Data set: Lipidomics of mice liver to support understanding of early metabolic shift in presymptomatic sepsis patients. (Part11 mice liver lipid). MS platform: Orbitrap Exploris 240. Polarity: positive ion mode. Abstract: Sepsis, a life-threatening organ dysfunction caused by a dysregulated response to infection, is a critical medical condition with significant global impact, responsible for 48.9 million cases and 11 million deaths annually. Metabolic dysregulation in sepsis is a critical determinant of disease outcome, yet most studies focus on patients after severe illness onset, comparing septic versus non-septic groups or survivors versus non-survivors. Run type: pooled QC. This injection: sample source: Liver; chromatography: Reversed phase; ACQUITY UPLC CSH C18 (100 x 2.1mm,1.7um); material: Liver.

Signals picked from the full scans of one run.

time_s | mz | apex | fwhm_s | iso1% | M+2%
537 | 657.528 | 1.9e5 | 6 | - | -
537 | 553.408 | 1.8e5 | 5 | - | -
538 | 762.477 | 1.5e6 | 9 | - | -
538 | 892.431 | 3.3e5 | 8 | - | -
538 | 743.502 | 2.9e5 | 5 | 86 | -
538 | 764.483 | 2.7e5 | 5 | - | -
538 | 1160.231 | 2.5e5 | 8 | 106 | -
538 | 470.369 | 2.4e5 | 5 | - | -
538 | 798.539 | 7.5e5 | 5 | 79 | -
538 | 1105.171 | 6.0e5 | 10 | - | -
538 | 528.411 | 2.5e5 | 8 | - | -
538 | 616.463 | 1.8e5 | 10 | - | -
539 | 437.279 | 4.7e5 | 7 | - | -
539 | 914.541 | 4.6e5 | 8 | 51 | -
540 | 798.600 | 1.9e6 | 14 | 53 | -
540 | 753.586 | 7.1e5 | 9 | 37 | -
540 | 839.630 | 6.3e5 | 10 | - | -
540 | 908.692 | 3.0e5 | 3 | - | -
540 | 942.563 | 2.7e5 | 6 | - | -
540 | 892.653 | 2.4e5 | 5 | - | -
540 | 228.105 | 2.4e5 | 46 | - | -
540 | 583.509 | 1.9e5 | 7 | - | -
540 | 835.709 | 1.3e6 | 9 | - | -
540 | 918.555 | 1.1e6 | 8 | 58 | -
540 | 857.083 | 1.1e6 | 4 | 31 | -
540 | 782.545 | 5.9e5 | 7 | - | -
540 | 846.091 | 5.3e5 | 8 | 103 | -
540 | 1215.836 | 2.8e5 | 3 | - | -
541 | 924.569 | 9.6e5 | 9 | 74 | -
541 | 990.561 | 6.1e5 | 9 | 67 | -
541 | 208.653 | 5.4e5 | 10 | - | -
541 | 893.213 | 3.5e5 | 3 | - | -
542 | 853.573 | 6.1e5 | 7 | 113 | -
542 | 941.559 | 4.9e5 | 9 | - | -
542 | 1018.557 | 4.5e5 | 6 | 66 | -
542 | 986.539 | 4.1e5 | 7 | - | -
542 | 208.904 | 3.5e5 | 8 | - | -
542 | 927.248 | 4.5e5 | 4 | - | -
542 | 208.647 | 4.3e5 | 9 | - | -
542 | 891.210 | 3.5e5 | 6 | - | -
